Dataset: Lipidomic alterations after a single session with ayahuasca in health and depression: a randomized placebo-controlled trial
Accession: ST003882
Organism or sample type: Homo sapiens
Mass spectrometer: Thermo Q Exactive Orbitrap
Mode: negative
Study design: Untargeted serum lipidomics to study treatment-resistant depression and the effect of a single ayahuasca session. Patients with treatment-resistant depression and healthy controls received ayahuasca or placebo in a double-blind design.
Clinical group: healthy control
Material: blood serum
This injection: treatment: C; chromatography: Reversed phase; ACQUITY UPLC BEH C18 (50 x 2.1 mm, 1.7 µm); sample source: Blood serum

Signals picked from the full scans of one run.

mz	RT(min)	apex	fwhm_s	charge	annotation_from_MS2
496.313	9.34	8.4e5	120	-
167.932	9.81	1.2e6	79	-
615.324	9.94	9.7e6	100	1
618.299	9.94	4.2e6	85	-
555.303	9.94	2.6e6	95	-
669.296	9.94	1.4e6	9	-
667.600	9.98	3.1e6	17	1
582.378	9.98	2.1e6	12	-	LPC 18:0, C26H54NO7P [M+CH3COO]-
643.555	9.98	9.1e5	11	1
670.574	10.00	1.5e6	8	1
840.576	10.04	1.1e6	27	1
583.381	10.04	6.5e5	13	1
585.330	10.10	6.4e5	7	1
670.298	10.12	5.4e5	7	1
549.525	10.13	5.2e5	31	1
507.354	10.14	1.8e7	23	1	C26H51O9-
317.037	10.14	1.8e6	53	-
510.329	10.16	1.7e6	65	1
377.058	10.19	7.6e5	46	-
483.310	10.20	1.7e6	21	1
367.358	10.28	8.2e5	18	-
390.914	10.35	6.1e5	42	-
187.010	10.35	5.8e5	52	-
174.955	10.37	6.4e5	40	-
997.829	10.39	1.1e6	5	1
330.893	10.39	7.5e5	36	-
452.295	10.41	2.7e6	44	-
965.851	10.41	1.7e6	6	1
591.572	10.41	1.0e6	15	-
801.264	10.41	6.7e5	12	-
941.806	10.41	6.2e5	6	1
310.902	10.42	2.1e6	40	-
254.961	10.42	1.7e6	48	-
234.921	10.42	7.1e5	42	-
228.040	10.42	6.4e5	166	-
392.905	10.42	5.2e5	35	-
172.958	10.43	7.8e6	49	-
254.949	10.43	1.7e6	45	-
173.957	10.43	8.8e5	49	-
868.608	10.43	8.2e5	32	-
370.869	10.43	6.6e5	31	-
155.947	10.43	5.4e5	43	-
490.873	10.43	5.1e5	33	-
217.014	10.43	5.1e5	30	-
292.892	10.45	2.3e6	37	-
597.350	10.45	8.7e5	20	-
741.297	10.45	7.8e5	13	1
803.262	10.45	5.4e5	12	-
968.823	10.45	5.4e5	5	1
408.870	10.45	5.0e5	26	-
394.980	10.46	5.7e5	53	-
766.288	10.46	4.8e5	10	-
232.925	10.47	6.2e6	44	-
524.333	10.47	3.8e6	31	-
434.932	10.47	8.9e5	46	-
520.282	10.47	7.9e5	45	-
592.575	10.47	4.8e5	11	-
451.292	10.48	8.6e6	43	-
615.270	10.48	8.9e5	30	-
660.346	10.48	8.5e5	15	-
448.997	10.48	5.3e5	36	-
286.912	10.50	1.3e6	42	-
414.887	10.50	9.9e5	38	-
232.979	10.50	9.1e5	38	-
137.027	10.50	8.4e5	21	-
406.289	10.50	8.2e5	40	-
675.291	10.50	6.2e5	40	-
465.342	10.50	6.2e5	23	-
483.263	10.50	5.8e5	27	-
543.230	10.50	5.7e5	26	1
765.287	10.50	5.3e5	30	-
238.989	10.50	5.2e5	53	-
537.347	10.51	1.2e8	31	1
513.302	10.51	1.1e7	22	1
523.331	10.51	9.6e6	32	-
202.987	10.51	4.7e6	58	-
477.326	10.51	3.9e6	31	1
591.318	10.51	3.0e6	15	1
657.371	10.51	2.1e6	16	1
543.285	10.51	1.5e6	42	1
519.240	10.51	1.3e6	36	-
633.327	10.51	9.5e5	12	1
521.237	10.51	6.1e5	25	1
869.611	10.51	5.5e5	21	-
540.321	10.52	1.7e7	26	1
374.894	10.52	1.5e6	41	-
525.330	10.52	1.5e6	26	-
270.926	10.52	1.0e6	40	-
381.374	10.52	7.7e5	17	-
687.309	10.52	7.2e5	35	-
288.909	10.52	6.0e5	35	-
561.287	10.52	5.7e5	40	-
293.891	10.52	4.9e5	36	-
127.001	10.53	2.8e6	50	-
396.931	10.53	1.3e6	45	-
470.280	10.53	1.1e6	46	-
465.273	10.53	6.5e5	58	-
292.946	10.53	6.0e5	43	-
476.984	10.53	5.7e5	45	-
750.304	10.53	4.8e5	22	-
643.355	10.53	4.7e5	32	-
154.947	10.54	4.7e6	49	-
236.992	10.54	2.9e6	57	-
456.995	10.54	1.9e6	134	-
516.935	10.54	5.9e5	16	-
711.304	10.54	5.0e5	16	-
374.992	10.55	4.4e6	95	-
352.929	10.55	2.5e6	50	-
284.991	10.55	1.2e6	50	-
434.861	10.55	8.8e5	35	-
318.995	10.55	8.7e5	48	-
141.011	10.55	4.9e5	19	-
441.263	10.56	1.7e7	48	1
314.928	10.56	2.2e6	45	-
444.262	10.56	1.9e6	44	-
390.312	10.56	1.4e6	77	-
366.993	10.56	9.6e5	41	-
453.289	10.56	6.1e5	22	-
143.021	10.56	6.0e5	55	-
535.386	10.56	4.6e5	25	-
210.932	10.58	8.1e5	45	-
451.452	10.58	7.2e5	16	1
217.013	10.58	5.4e5	23	-
474.854	10.58	5.4e5	36	-
336.910	10.59	7.8e5	45	-
208.935	10.60	1.9e6	45	-
412.895	10.60	8.1e5	47	-
520.242	10.60	5.2e5	22	-
568.353	10.60	4.9e5	16	-
276.943	10.60	4.8e5	43	-
443.259	10.61	6.3e6	49	-
215.005	10.61	2.8e6	62	-
565.378	10.61	2.7e6	25	-
669.296	10.61	1.0e6	22	-
217.039	10.61	1.0e6	95	-
547.312	10.61	6.0e5	43	-
551.363	10.61	4.8e5	23	-
519.279	10.62	2.3e6	53	-
691.339	10.62	1.7e6	23	-
667.600	10.62	9.1e5	21	-
311.902	10.62	5.1e5	28	-
664.321	10.64	1.9e6	20	-
300.009	10.64	1.3e6	113	-
233.924	10.64	1.0e6	43	-
666.318	10.64	8.2e5	23	1
748.332	10.64	8.1e5	23	-
237.993	10.64	5.3e5	38	-
725.284	10.64	4.7e5	25	-
689.364	10.65	2.5e6	23	-
741.335	10.65	1.2e6	21	1
382.012	10.65	9.2e5	75	-
400.998	10.65	8.9e5	48	-
218.999	10.65	6.7e5	72	-
360.977	10.65	5.3e5	32	-
611.365	10.65	5.0e5	18	1
494.899	10.65	4.8e5	20	-
605.480	10.66	2.5e6	6	1
673.348	10.66	7.7e5	30	1
223.020	10.67	3.4e6	99	-
274.972	10.67	1.3e6	53	-
723.286	10.67	7.9e5	18	1
687.364	10.68	9.2e6	24	1
663.319	10.68	3.4e6	23	-
690.338	10.68	3.2e6	23	-
627.342	10.68	3.1e6	23	1
665.317	10.68	2.0e6	18	-
747.331	10.68	1.3e6	24	-
692.337	10.68	9.9e5	17	1
690.365	10.68	9.0e5	16	-
216.992	10.68	6.6e5	185	-
900.595	10.68	5.4e5	35	-
141.011	10.68	5.1e5	13	-
633.619	10.69	1.3e6	13	1
418.913	10.69	6.1e5	56	-
336.964	10.69	6.1e5	45	-
229.038	10.69	5.4e5	142	-
379.252	10.71	7.6e5	65	-
749.330	10.71	5.6e5	22	-
216.994	10.71	5.0e5	65	-
141.023	10.72	5.5e5	70	-
492.962	10.72	4.7e5	42	-
818.592	10.73	2.2e6	36	-
299.081	10.74	1.9e6	109	-
395.389	10.74	8.5e5	10	1
465.467	10.74	7.2e5	12	-
651.520	10.74	5.1e5	6	-
566.380	10.75	1.1e6	29	-
838.327	10.75	4.8e5	23	-
677.536	10.77	1.0e6	4	1
142.020	10.78	3.0e6	118	-
819.595	10.78	1.1e6	38	-
118.970	10.78	8.0e5	83	-
375.996	10.79	6.2e5	48	-
837.326	10.79	5.5e5	19	-
305.023	10.80	2.7e6	106	-
353.014	10.80	6.8e5	78	-
358.946	10.80	6.5e5	25	-
381.009	10.81	5.3e6	119	-
463.012	10.84	1.8e6	106	1
250.981	10.84	6.1e5	50	-
